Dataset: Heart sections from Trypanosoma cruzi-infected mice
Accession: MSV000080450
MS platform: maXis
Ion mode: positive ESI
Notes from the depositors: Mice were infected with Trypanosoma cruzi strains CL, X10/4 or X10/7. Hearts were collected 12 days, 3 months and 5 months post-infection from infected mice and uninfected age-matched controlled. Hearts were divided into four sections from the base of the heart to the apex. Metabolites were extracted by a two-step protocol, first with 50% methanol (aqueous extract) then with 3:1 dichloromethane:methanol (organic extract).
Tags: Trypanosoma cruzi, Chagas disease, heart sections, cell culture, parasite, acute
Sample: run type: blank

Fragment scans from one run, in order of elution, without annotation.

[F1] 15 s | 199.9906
MZ|I(rel)
90.9479|1.00
128.9527|0.93
89.9420|0.90
125.9648|0.69
153.9594|0.62
131.9755|0.60
107.9494|0.52
158.9654|0.48
146.9602|0.46
135.9409|0.46
87.0324|0.36
114.9750|0.35
176.9726|0.34
149.9796|0.28
105.9303|0.28
159.9748|0.27
113.9658|0.24
100.9434|0.23
124.9690|0.21
126.9691|0.20
106.9937|0.19
167.9746|0.19
118.9115|0.18
117.9343|0.18
135.1165|0.18
97.0071|0.17
132.9590|0.17
173.9228|0.17
183.9214|0.17
128.0628|0.17
194.9934|0.17
177.9260|0.16
177.9836|0.16
184.9321|0.16
108.9607|0.15
148.9788|0.14

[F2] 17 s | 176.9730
MZ|I(rel)
91.0552|1.00
128.9496|0.28
119.0484|0.27
100.9444|0.26
90.9483|0.26
84.9616|0.23
108.9582|0.17
114.9726|0.16
135.9271|0.16
89.9444|0.15
107.9525|0.12
81.0471|0.11
81.0735|0.11
123.0172|0.10
150.9710|0.10
151.0018|0.10
118.0846|0.09
132.9565|0.09
153.9574|0.09
107.0869|0.09
107.9771|0.09
108.9136|0.08
117.9333|0.08
102.9717|0.07
116.9593|0.07
131.9787|0.07
149.0780|0.07
132.9990|0.07
125.9629|0.06
158.0618|0.04

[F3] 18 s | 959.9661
MZ|I(rel)
959.9670|1.00
957.9942|0.48
922.0234|0.07
321.9339|0.06
80.9492|0.05
167.0588|0.05
335.9265|0.05
127.0757|0.04
184.9668|0.04
193.0207|0.04
411.0114|0.04
825.9637|0.04
374.9264|0.04
460.2085|0.04
674.6630|0.04
341.9207|0.04
510.7956|0.04
713.9798|0.04
135.0084|0.04
275.9858|0.04
272.9408|0.04
366.9065|0.04
619.7797|0.04
650.6708|0.04
696.6331|0.04
850.6645|0.04
941.7275|0.04
532.7515|0.03
636.7958|0.03
790.9823|0.03
90.9767|0.03
115.0320|0.03
317.9395|0.03
487.9214|0.03
488.8135|0.03
562.7255|0.03

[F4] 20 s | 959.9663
MZ|I(rel)
957.9803|1.00
959.9686|0.19
162.9465|0.13
468.9613|0.12
259.9327|0.12
102.9800|0.11
533.7906|0.11
191.9653|0.11
234.9471|0.10
427.9116|0.10
921.9935|0.10
425.8930|0.10
485.9642|0.10
193.9510|0.09
560.7188|0.09
691.9443|0.09
418.9165|0.09
229.9308|0.09
297.9669|0.09
473.9578|0.09
601.9575|0.09
673.1040|0.09
794.7983|0.09
173.9655|0.09
609.9859|0.09
456.7088|0.08
671.7593|0.08
507.9586|0.08
843.9755|0.08
765.7833|0.08
778.6254|0.08
250.9091|0.08
268.9275|0.08
865.5432|0.08
375.9332|0.07
435.0043|0.07

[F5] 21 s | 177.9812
MZ|I(rel)
91.0554|1.00
119.0532|0.23
116.9755|0.17
128.9509|0.15
137.9673|0.14
105.0025|0.14
132.9580|0.12
88.9668|0.09
149.0175|0.09
77.9421|0.09
121.0366|0.09
149.0415|0.08
156.9790|0.08
121.9799|0.08
108.9575|0.07
118.9437|0.07
121.0011|0.07
136.9531|0.07
100.9412|0.07
112.9684|0.07
98.9782|0.06
122.9389|0.06
90.9494|0.06
120.9560|0.06
96.9402|0.06
84.9598|0.06
82.0641|0.05
91.0339|0.05
96.9573|0.05
154.9636|0.05
87.9959|0.05
130.9793|0.05
131.0038|0.05
153.9841|0.05
168.0527|0.05
107.9733|0.05

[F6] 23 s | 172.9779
MZ|I(rel)
113.9647|1.00
136.9534|0.66
84.9609|0.65
131.9742|0.57
90.9039|0.46
128.9515|0.44
118.9440|0.44
97.9693|0.42
108.9594|0.40
86.9532|0.32
102.9722|0.29
119.9505|0.26
108.9157|0.22
123.9478|0.19
154.9654|0.18
90.9474|0.16
129.9792|0.16
146.9618|0.15
114.9695|0.14
74.9550|0.14
149.9421|0.14
126.9254|0.13
111.9826|0.13
107.9535|0.11
111.9663|0.11
141.9601|0.11
122.9744|0.11
102.9490|0.10
105.9339|0.10
92.9028|0.10
104.9648|0.09
98.9710|0.09
150.9689|0.08
101.9417|0.08
115.9776|0.08
82.0380|0.07

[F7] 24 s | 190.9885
MZ|I(rel)
121.9676|1.00
90.9481|0.65
123.9657|0.55
134.9775|0.45
84.9608|0.44
108.9630|0.42
136.9542|0.41
116.9676|0.38
131.9592|0.35
114.9732|0.33
105.0715|0.26
105.9646|0.25
118.9398|0.23
88.9536|0.22
146.0620|0.19
100.9665|0.19
146.9576|0.18
80.9429|0.18
113.9667|0.18
160.9633|0.18
152.9928|0.17
133.9663|0.17
97.0089|0.16
149.9837|0.16
143.9556|0.16
79.0543|0.16
123.0130|0.15
132.9752|0.15
82.9491|0.14
125.0058|0.14
118.9797|0.13
108.0565|0.13
164.9520|0.12
123.9444|0.12
133.0618|0.12
148.9914|0.12

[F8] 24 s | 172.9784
MZ|I(rel)
84.9608|1.00
90.9033|0.97
113.9640|0.67
90.9490|0.48
131.9750|0.47
149.9440|0.47
97.9714|0.44
131.9305|0.42
118.9461|0.41
114.9722|0.38
136.9526|0.25
108.9145|0.25
105.9343|0.23
119.9507|0.21
146.9615|0.21
86.9525|0.18
102.9518|0.17
98.0986|0.16
154.9640|0.15
108.9598|0.15
146.9155|0.13
99.0036|0.12
104.9627|0.11
113.9398|0.11
123.0154|0.11
99.9518|0.10
90.9687|0.10
125.9910|0.10
166.9502|0.09
91.9541|0.09
105.9649|0.09
127.0005|0.09
132.9602|0.09
148.9766|0.09
151.9467|0.08
117.9391|0.08

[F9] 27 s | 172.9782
MZ|I(rel)
131.9746|1.00
84.9618|0.98
118.9435|0.96
136.9532|0.91
119.9522|0.87
128.9510|0.82
97.9679|0.67
114.9723|0.67
113.9648|0.58
146.9648|0.56
115.9796|0.46
90.9068|0.44
86.9535|0.43
102.9708|0.38
105.9368|0.37
90.9479|0.28
74.9553|0.25
122.9762|0.24
108.9620|0.21
135.9421|0.20
104.9631|0.19
109.9592|0.19
108.9140|0.18
166.9585|0.18
131.9301|0.16
148.9736|0.16
133.9305|0.15
129.9503|0.15
141.9610|0.14
107.9489|0.12
117.9343|0.12
100.9417|0.12
89.9412|0.11
111.0811|0.11
122.0143|0.11
94.8941|0.11

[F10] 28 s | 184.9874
MZ|I(rel)
116.9729|1.00
117.9803|0.43
131.9760|0.36
126.9692|0.31
98.9736|0.30
97.9696|0.29
114.9651|0.28
90.9478|0.22
113.9644|0.19
118.9702|0.19
84.9624|0.19
115.9805|0.15
132.9805|0.15
118.9407|0.14
91.9510|0.12
102.9576|0.11
162.9762|0.10
119.9761|0.10
136.9933|0.09
133.9759|0.08
119.9482|0.08
121.9547|0.07
100.9651|0.06
110.9105|0.06
120.9427|0.06
104.9548|0.05
94.0669|0.05
101.9486|0.05
106.9675|0.05
155.9719|0.05
169.9363|0.05
177.0000|0.05
95.9732|0.05
133.9606|0.05
136.9471|0.05
146.9638|0.05

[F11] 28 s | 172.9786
MZ|I(rel)
90.9504|1.00
90.9070|0.53
136.9544|0.52
113.9656|0.49
97.9706|0.46
84.9617|0.43
105.9361|0.42
118.9429|0.41
114.9751|0.40
108.9160|0.33
102.9707|0.30
141.9590|0.28
131.9314|0.25
74.9539|0.25
108.9600|0.23
154.9663|0.21
104.9637|0.20
119.9491|0.20
91.9583|0.19
131.9741|0.19
124.9680|0.19
115.9770|0.18
146.9585|0.18
148.9524|0.17
167.9789|0.16
91.9481|0.16
118.9642|0.14
149.9637|0.14
122.9728|0.13
100.9449|0.12
120.9837|0.12
124.9432|0.12
138.9595|0.12
143.9998|0.12
135.9483|0.11
97.0347|0.11

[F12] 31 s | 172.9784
MZ|I(rel)
90.9030|1.00
128.9528|0.74
90.9471|0.70
114.9719|0.68
84.9605|0.67
118.9433|0.60
131.9748|0.43
97.9698|0.43
105.9365|0.42
146.9642|0.38
136.9544|0.32
74.9551|0.31
86.9536|0.31
102.9708|0.25
104.9655|0.23
113.9642|0.19
122.0213|0.18
148.9573|0.15
117.9360|0.15
119.9529|0.15
149.9653|0.14
103.9519|0.14
146.9219|0.13
116.9471|0.12
154.9700|0.11
95.9774|0.11
108.9146|0.11
110.0710|0.11
133.9919|0.11
159.9698|0.11
86.9940|0.10
150.0144|0.10
99.0033|0.10
120.9575|0.10
138.9913|0.10
108.9582|0.09

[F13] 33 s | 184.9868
MZ|I(rel)
116.9726|1.00
90.9493|0.36
131.9750|0.30
117.9799|0.25
114.9644|0.25
113.9646|0.24
108.9591|0.23
98.9688|0.21
97.9701|0.18
148.9600|0.18
118.9694|0.17
136.9555|0.17
132.9746|0.12
91.9510|0.10
133.9768|0.10
119.9439|0.09
159.9736|0.09
127.9766|0.09
112.9542|0.07
121.0608|0.06
143.9508|0.06
93.9563|0.06
94.9661|0.06
97.0593|0.06
102.9716|0.06
107.9613|0.06
120.9760|0.06
135.9396|0.06
102.9580|0.06
120.9524|0.05
124.9889|0.05
92.9484|0.05
100.0791|0.05
89.9416|0.05
115.9704|0.05
163.0449|0.05

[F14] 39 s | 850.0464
MZ|I(rel)
807.9973|1.00
809.0050|0.20
675.9819|0.15
850.0478|0.12
245.9377|0.10
359.9497|0.09
676.9861|0.09
320.9215|0.08
243.9425|0.08
693.9883|0.08
543.9540|0.06
247.9396|0.06
263.9453|0.05
563.9677|0.05
236.9567|0.05
523.9485|0.05
235.9746|0.05
246.9233|0.05
248.9202|0.05
182.9710|0.04
245.0255|0.04
131.0058|0.04
524.9509|0.04
214.9624|0.03
254.9696|0.03
338.9314|0.03
267.0154|0.03
381.9594|0.03
469.9695|0.03
92.0312|0.03
475.2267|0.03
255.9798|0.03
271.9233|0.03
268.9290|0.03
299.9220|0.03
274.9750|0.03

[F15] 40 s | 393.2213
MZ|I(rel)
347.1912|1.00
149.0247|0.94
90.9495|0.59
329.1783|0.53
327.1604|0.49
348.1861|0.48
325.1552|0.42
158.9740|0.41
307.1468|0.39
113.9656|0.39
165.0393|0.37
365.1933|0.37
155.0211|0.35
345.1856|0.34
128.9837|0.33
227.0497|0.33
148.9944|0.32
144.9987|0.32
271.8394|0.30
134.9782|0.29
140.9967|0.28
329.8951|0.28
168.9942|0.27
326.1500|0.27
114.9758|0.27
159.0107|0.27
108.9570|0.26
200.9944|0.25
95.0868|0.25
131.9775|0.25
314.3474|0.25
126.9870|0.24
257.0428|0.24
229.0611|0.23
109.1040|0.22
128.0780|0.22

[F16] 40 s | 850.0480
MZ|I(rel)
807.9974|1.00
245.9395|0.16
809.0045|0.15
850.0399|0.12
175.9879|0.10
675.9756|0.09
563.9634|0.08
319.9355|0.08
543.9489|0.06
451.9611|0.06
317.9358|0.05
411.9402|0.05
183.9616|0.05
247.9355|0.05
543.9819|0.04
236.9549|0.04
266.9224|0.04
320.9229|0.04
439.9926|0.04
339.9558|0.04
807.9167|0.03
297.9315|0.03
655.9731|0.03
129.9844|0.03
320.9585|0.03
131.9833|0.03
635.9621|0.03
255.9768|0.03
403.9624|0.03
234.9634|0.03
276.9714|0.03
693.9906|0.03
810.0273|0.03
247.8107|0.03
182.9819|0.03
232.9692|0.03

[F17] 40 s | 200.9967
MZ|I(rel)
90.9499|1.00
146.9644|0.61
108.9581|0.53
135.9456|0.39
118.9431|0.37
131.9754|0.29
132.9661|0.29
113.9640|0.27
114.9726|0.22
155.9718|0.18
133.9951|0.16
160.9132|0.16
150.9712|0.15
128.9509|0.14
177.9607|0.13
99.0045|0.13
100.9415|0.13
107.9518|0.13
133.0119|0.13
134.9765|0.12
145.9417|0.12
97.9696|0.12
126.9701|0.12
180.8927|0.12
105.9373|0.11
110.9766|0.11
92.9017|0.11
121.9723|0.11
176.9399|0.11
83.9516|0.10
119.9732|0.10
148.9773|0.10
153.0005|0.10
74.9421|0.10
89.9434|0.10
116.9779|0.10

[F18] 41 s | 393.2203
MZ|I(rel)
347.1862|1.00
329.1771|0.89
327.1621|0.61
311.1689|0.52
165.0397|0.42
305.1245|0.41
325.1494|0.39
307.1374|0.35
149.0280|0.33
265.0937|0.33
365.2034|0.33
141.0045|0.32
90.9506|0.31
257.0919|0.30
165.0057|0.29
285.1131|0.27
184.9938|0.27
352.1982|0.27
144.9956|0.26
175.0097|0.26
100.9440|0.25
106.9809|0.25
155.0169|0.25
118.9794|0.24
167.0160|0.23
185.9850|0.22
344.8579|0.22
142.9824|0.21
124.9679|0.20
243.0693|0.20
332.8601|0.19
170.0166|0.19
194.0404|0.19
116.9592|0.18
263.0941|0.18
273.1202|0.18

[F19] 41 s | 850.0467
MZ|I(rel)
808.0012|1.00
809.0048|0.23
675.9796|0.17
245.9389|0.16
451.9427|0.10
299.9315|0.09
266.9278|0.09
234.9659|0.08
563.9545|0.07
243.9414|0.07
244.9283|0.07
431.9516|0.07
228.9285|0.06
175.9919|0.06
319.9276|0.05
543.9548|0.05
248.9175|0.05
254.9821|0.05
210.9168|0.05
436.0686|0.05
175.0084|0.05
237.9456|0.05
267.0143|0.04
122.9923|0.04
583.9664|0.04
211.1431|0.04
246.9248|0.04
277.9912|0.04
162.0470|0.04
521.9860|0.04
241.9579|0.04
317.9411|0.04
182.9850|0.04
447.4674|0.04
523.9458|0.04
152.9846|0.03

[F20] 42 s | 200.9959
MZ|I(rel)
90.9493|1.00
128.9518|0.88
108.9621|0.37
114.9722|0.32
125.9655|0.27
113.9633|0.23
107.9535|0.21
148.9816|0.20
88.9679|0.19
135.9460|0.19
176.9681|0.19
117.9337|0.14
126.9472|0.13
150.9847|0.12
84.9618|0.12
107.9752|0.11
141.9286|0.11
149.9446|0.11
103.9595|0.11
194.9955|0.11
88.9332|0.10
132.9712|0.10
159.9681|0.10
158.9621|0.10
92.0614|0.10
118.9409|0.10
148.0061|0.10
95.0484|0.09
129.0742|0.09
141.9693|0.09
155.9812|0.09
188.9188|0.09
164.9657|0.09
178.9324|0.09
101.0256|0.08
160.9176|0.08

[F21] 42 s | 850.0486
MZ|I(rel)
808.0026|1.00
675.9801|0.24
809.0134|0.18
175.9883|0.14
317.9367|0.09
850.0470|0.09
543.9647|0.09
245.9386|0.08
655.9761|0.07
319.9354|0.06
247.9348|0.06
359.9401|0.06
471.9537|0.05
570.2697|0.05
92.0301|0.04
235.9458|0.04
244.9242|0.04
248.9207|0.04
256.9719|0.04
208.9671|0.04
564.9742|0.04
340.9218|0.04
563.9810|0.04
182.9829|0.04
693.9965|0.04
95.0125|0.04
807.9336|0.04
299.9302|0.03
565.1702|0.03
212.9095|0.03
246.9197|0.03
267.0073|0.03
243.9391|0.03
341.0854|0.03
580.8865|0.03
186.9599|0.03

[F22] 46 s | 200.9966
MZ|I(rel)
90.9488|1.00
132.9692|0.54
108.9596|0.50
117.9321|0.30
100.9490|0.28
128.9552|0.27
107.9549|0.24
118.9436|0.23
153.9572|0.22
115.9797|0.21
150.9769|0.20
146.9667|0.19
134.9864|0.15
114.9743|0.15
102.9363|0.15
101.1162|0.14
174.9831|0.14
159.9474|0.14
90.9919|0.13
97.9734|0.13
138.9716|0.13
178.0353|0.13
154.9566|0.12
157.9846|0.12
84.9370|0.11
103.9600|0.11
133.0139|0.11
149.0107|0.11
161.9649|0.11
88.9676|0.11
91.9491|0.11
176.9822|0.11
113.9651|0.10
130.0090|0.10
136.9549|0.10
78.9941|0.10

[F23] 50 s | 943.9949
MZ|I(rel)
943.9860|1.00
731.3288|0.13
876.9296|0.13
621.1797|0.11
622.0662|0.11
577.6174|0.10
483.7511|0.10
589.3171|0.10
593.2450|0.10
596.0271|0.10
565.9606|0.09
588.7934|0.09
744.1865|0.08
401.8565|0.08
253.9985|0.08
922.0476|0.08
558.4605|0.07
613.2352|0.07
758.2640|0.07
897.2115|0.07
923.0038|0.07
545.9500|0.07
605.1461|0.07
705.7922|0.07
672.6171|0.06
454.9417|0.06
808.0272|0.06
921.9942|0.06
327.1686|0.05
677.9290|0.04
746.4658|0.04
458.8862|0.04

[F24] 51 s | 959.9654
MZ|I(rel)
957.9918|1.00
959.9703|0.27
825.9755|0.14
163.0817|0.12
657.1998|0.12
247.9448|0.11
308.9676|0.11
474.6916|0.11
262.7950|0.10
275.0837|0.10
401.3432|0.09
445.9609|0.09
523.1536|0.09
843.0612|0.09
289.0793|0.09
594.1646|0.09
809.2906|0.09
95.0114|0.08
332.9623|0.08
586.7232|0.08
670.5963|0.08
693.9701|0.08
825.8743|0.08
230.8890|0.08
525.4542|0.08
319.9300|0.08
713.9532|0.08
949.8215|0.08
250.9021|0.07
272.9464|0.07
327.1589|0.07
611.9418|0.07
268.9154|0.07
570.6874|0.07
634.6741|0.07
246.9246|0.07

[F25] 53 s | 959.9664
MZ|I(rel)
957.9958|1.00
713.9682|0.25
922.0139|0.23
677.9634|0.22
391.9481|0.21
808.4094|0.18
394.8579|0.18
363.9779|0.17
565.9561|0.16
671.5099|0.16
669.9888|0.16
320.9357|0.15
514.2435|0.15
526.7709|0.15
260.9554|0.14
959.9741|0.14
265.9448|0.14
673.9554|0.14
772.3717|0.14
312.8802|0.14
356.9026|0.14
447.9135|0.14
525.8914|0.14
609.3026|0.14
789.9826|0.14
825.9755|0.14
280.9937|0.13
686.5115|0.13
336.1671|0.13
615.6851|0.13
652.0570|0.12
699.5690|0.12
247.0119|0.12
545.9556|0.12
672.7616|0.12
433.9407|0.12

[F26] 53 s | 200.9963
MZ|I(rel)
90.9500|1.00
89.9415|0.33
108.9572|0.32
125.9618|0.30
131.9729|0.27
100.9434|0.24
130.9755|0.23
134.9854|0.22
146.9637|0.22
114.9745|0.20
135.9442|0.19
150.9794|0.19
104.9603|0.19
153.9570|0.18
121.1097|0.18
174.9880|0.17
128.9538|0.16
156.0640|0.15
136.9322|0.15
110.9597|0.14
159.9720|0.14
176.9786|0.14
129.9534|0.14
97.9367|0.13
159.0369|0.13
101.9274|0.12
107.9511|0.12
133.9700|0.12
141.9631|0.12
74.9585|0.12
115.9825|0.11
131.0231|0.11
177.9543|0.11
181.0370|0.11
191.9845|0.11
149.9604|0.11

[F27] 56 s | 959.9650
MZ|I(rel)
957.9899|1.00
95.0113|0.26
355.9086|0.19
226.0400|0.18
176.9910|0.17
578.9193|0.16
502.8275|0.15
724.1632|0.15
106.9678|0.15
659.0458|0.15
825.9921|0.15
148.0822|0.14
463.9257|0.14
104.0270|0.14
250.9186|0.14
427.2937|0.14
245.9348|0.13
501.9979|0.13
185.9540|0.13
248.9215|0.12
850.3213|0.12
606.6763|0.12
900.7838|0.12
229.9547|0.12
379.1612|0.12
415.1552|0.12
452.7177|0.12
779.1171|0.11
884.3011|0.11
267.8957|0.11
321.9212|0.11
609.6898|0.11
835.5736|0.11
187.9428|0.10
125.9907|0.10
430.4277|0.10

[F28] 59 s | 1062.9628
MZ|I(rel)
995.9558|1.00
1039.9507|0.63
789.9885|0.61
677.9637|0.59
996.9628|0.46
164.9841|0.26
977.9486|0.24
543.9570|0.23
454.9317|0.20
678.9676|0.19
901.9968|0.18
565.9533|0.17
657.9797|0.17
175.9937|0.16
355.8809|0.16
655.9592|0.16
359.9420|0.15
319.9366|0.13
1040.9381|0.13
431.9384|0.13
1021.9424|0.13
524.9922|0.12
234.9601|0.12
993.9796|0.12
254.9850|0.12
323.9585|0.11
433.9496|0.11
265.9432|0.10
337.8829|0.10
431.8734|0.10
917.8173|0.10
249.9122|0.10
335.8821|0.10
808.9418|0.10
1004.0046|0.10
256.9643|0.10

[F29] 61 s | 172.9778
MZ|I(rel)
84.9608|1.00
90.9045|0.62
131.9311|0.27
90.9505|0.27
122.0201|0.24
136.9560|0.24
128.9532|0.16
120.9807|0.15
86.9578|0.11
115.9769|0.11
91.9682|0.11
131.9573|0.11
80.0634|0.11
95.0851|0.10
123.9462|0.10
122.9771|0.09
150.0182|0.09
107.9471|0.09
132.9609|0.09
108.9113|0.09
146.9566|0.09
81.0666|0.08
88.9689|0.08
103.9565|0.08
132.9025|0.08
133.9267|0.07
126.9251|0.07
91.9455|0.07
102.9713|0.07
103.9175|0.06
128.9229|0.06
97.9655|0.06
120.9101|0.06

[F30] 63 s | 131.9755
MZ|I(rel)
90.9486|1.00
84.9607|0.43
108.9193|0.31
99.0041|0.29
108.9592|0.28
107.9518|0.27
100.9445|0.19
78.9962|0.16
127.0005|0.14
120.9879|0.13
118.9450|0.11
111.9819|0.10
122.0239|0.09
90.9055|0.08
126.9257|0.07

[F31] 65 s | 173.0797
MZ|I(rel)
84.9602|1.00
90.9056|0.28
136.9564|0.26
173.0797|0.23
85.9462|0.16
119.9524|0.14
131.9777|0.13
132.9323|0.13
158.0580|0.12
145.0339|0.11
149.9379|0.11
75.9469|0.10
131.9236|0.10
110.9818|0.10
82.0721|0.10
114.9685|0.09
113.9425|0.09
118.9310|0.09
122.0205|0.09
88.9697|0.08
93.0721|0.08
132.9644|0.08
110.9072|0.08
127.0002|0.08
99.0033|0.08
112.9903|0.08
113.9656|0.08
85.9646|0.07
140.0332|0.07
76.9828|0.07
109.1059|0.07
91.9521|0.07
109.9564|0.07
140.0135|0.07
120.9840|0.06
149.9639|0.06

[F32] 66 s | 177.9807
MZ|I(rel)
90.9493|1.00
108.9581|0.67
84.9617|0.59
136.9507|0.41
114.9688|0.30
89.9405|0.28
131.0026|0.27
135.9465|0.24
109.9791|0.20
153.9585|0.18
158.9635|0.16
113.9829|0.16
105.9343|0.15
95.0113|0.15
123.9428|0.13
131.9703|0.13
136.9220|0.13
125.9608|0.13
90.9199|0.12
98.9776|0.12
146.9647|0.12
149.0291|0.12
128.9487|0.12
151.0029|0.12
169.0320|0.12
100.9416|0.12
107.9510|0.12
97.9693|0.11
168.9955|0.11
121.0253|0.11
86.9762|0.10
122.0950|0.10
135.9280|0.10
138.0945|0.10
95.9728|0.09
97.0088|0.09

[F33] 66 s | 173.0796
MZ|I(rel)
84.9603|1.00
102.9732|0.43
90.9083|0.38
108.9122|0.35
90.9484|0.16
122.0189|0.15
167.9781|0.14
99.0037|0.13
123.0158|0.12
132.9643|0.12
150.0182|0.12
130.0009|0.11
126.9276|0.11
126.9644|0.11
74.9559|0.10
113.0391|0.10
109.1001|0.10
91.9566|0.09
78.9996|0.09
173.0807|0.09
113.9415|0.09
120.9858|0.09
149.9470|0.08
98.9910|0.08
135.9491|0.08
145.0129|0.08
118.9080|0.07
85.0488|0.07
97.9699|0.07
125.9617|0.07
159.9454|0.07
115.9803|0.06
151.9376|0.06
131.9740|0.06
158.9746|0.06
128.9211|0.05

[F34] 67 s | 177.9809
MZ|I(rel)
84.9602|1.00
90.9497|0.69
125.9611|0.40
108.9585|0.35
91.0535|0.31
102.9718|0.25
99.0032|0.25
119.0467|0.25
89.9415|0.24
122.0229|0.23
132.9963|0.21
103.9550|0.20
135.9482|0.20
126.9993|0.19
132.0036|0.17
136.9583|0.17
131.9815|0.16
115.9705|0.16
88.9736|0.15
128.9496|0.15
153.9585|0.14
80.9948|0.13
151.0272|0.13
95.9530|0.13
126.9739|0.13
150.0123|0.12
144.9776|0.12
89.9717|0.11
173.9981|0.11
95.0486|0.11
104.0070|0.11
116.9482|0.11
154.9563|0.11
134.9784|0.10
167.0234|0.10
114.9589|0.10

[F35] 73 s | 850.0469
MZ|I(rel)
808.0000|1.00
245.9413|0.14
809.0079|0.14
675.9724|0.10
850.0471|0.09
317.9358|0.08
297.9298|0.08
212.9169|0.07
246.9227|0.06
431.9406|0.06
563.9742|0.06
339.9394|0.05
92.0303|0.05
693.9850|0.05
243.9402|0.04
248.9159|0.04
226.9808|0.04
655.9733|0.04
319.9439|0.04
411.9400|0.04
236.9571|0.04
544.9737|0.04
123.9985|0.03
257.9999|0.03
348.9767|0.03
247.9387|0.03
306.9800|0.03
584.9746|0.03
337.9543|0.03
359.9533|0.03
408.9892|0.03
473.4438|0.03
696.0042|0.03
175.9885|0.03
232.0319|0.03
443.7832|0.03

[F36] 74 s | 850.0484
MZ|I(rel)
807.9999|1.00
809.0102|0.17
245.9365|0.14
675.9853|0.13
563.9750|0.10
317.9392|0.10
243.9422|0.10
175.9891|0.07
471.9601|0.07
391.9429|0.06
543.9589|0.06
254.9749|0.06
693.9916|0.06
431.9462|0.06
185.9525|0.06
564.9672|0.05
850.0395|0.05
182.9812|0.05
319.9448|0.05
95.0123|0.05
246.9206|0.05
266.9307|0.05
320.9527|0.04
299.9312|0.04
256.9627|0.04
299.8971|0.04
655.9745|0.04
810.0010|0.04
137.8614|0.04
263.8959|0.04
583.9897|0.04
259.9472|0.04
297.9282|0.04
236.9573|0.04
553.6302|0.04
232.9279|0.03

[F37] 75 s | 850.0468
MZ|I(rel)
808.0031|1.00
809.0076|0.17
245.9418|0.12
319.9369|0.09
266.9251|0.07
675.9757|0.06
676.9734|0.06
315.9582|0.06
185.9444|0.06
655.9608|0.06
154.9998|0.05
471.9574|0.05
563.9603|0.04
212.9214|0.04
175.9932|0.04
568.4323|0.04
247.9269|0.04
174.0025|0.04
292.9316|0.04
182.9699|0.04
228.9071|0.04
327.9363|0.04
243.9449|0.04
246.9311|0.04
180.9786|0.04
467.1949|0.04
242.9928|0.04
535.0975|0.03
272.0092|0.03
460.9994|0.03
674.9034|0.03
248.9164|0.03
544.9525|0.03
256.9612|0.03
389.9783|0.03
109.1059|0.03

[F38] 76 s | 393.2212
MZ|I(rel)
329.1807|1.00
347.1943|0.69
90.9487|0.50
149.0244|0.42
163.0235|0.41
140.9984|0.38
309.1510|0.38
327.1618|0.29
138.9873|0.26
366.2079|0.22
118.9799|0.22
84.9588|0.20
116.9741|0.20
146.9699|0.20
255.0741|0.20
165.0358|0.19
279.8640|0.19
151.9936|0.18
108.9564|0.18
160.9913|0.18
142.9815|0.18
159.9834|0.18
146.9982|0.17
221.0538|0.17
175.0084|0.16
365.2098|0.16
201.8705|0.16
172.9804|0.15
126.9828|0.14
137.9992|0.14
269.0945|0.14
86.9552|0.14
160.8977|0.14
207.0473|0.14
342.1943|0.14
132.9747|0.13

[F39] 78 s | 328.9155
MZ|I(rel)
226.8938|1.00
198.8984|0.50
282.8836|0.45
208.8868|0.34
180.8894|0.21
215.8998|0.20
190.8756|0.19
214.8939|0.18
189.8712|0.17
222.8824|0.15
201.8668|0.14
164.8912|0.14
227.9057|0.13
224.9059|0.13
164.9507|0.12
136.9611|0.12
114.9272|0.12
184.9593|0.11
213.1217|0.11
166.9434|0.10
134.9744|0.10
277.8693|0.10
187.8594|0.10
247.8682|0.10
238.8947|0.09
274.1069|0.09
160.0441|0.09
183.9643|0.09
263.9023|0.09
310.2273|0.09
119.0842|0.08
189.0375|0.08
202.9667|0.08
213.8891|0.08
216.9185|0.08
286.8730|0.08

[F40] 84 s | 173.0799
MZ|I(rel)
84.9608|1.00
90.9061|0.32
92.9013|0.29
120.9838|0.25
114.9743|0.21
85.9460|0.17
136.9361|0.15
132.0068|0.15
81.0640|0.13
89.9631|0.13
144.9363|0.13
98.9952|0.12
113.9676|0.12
127.9669|0.12
128.9847|0.12
130.9650|0.12
90.9498|0.11
125.9631|0.11
173.0800|0.11
148.9788|0.10
158.9725|0.10
74.9316|0.10
118.9102|0.10
130.0080|0.10
92.9723|0.09
118.9373|0.09
149.9633|0.09
95.9753|0.08
88.9522|0.07
113.9402|0.07
167.9708|0.07
168.0136|0.06
89.1121|0.05
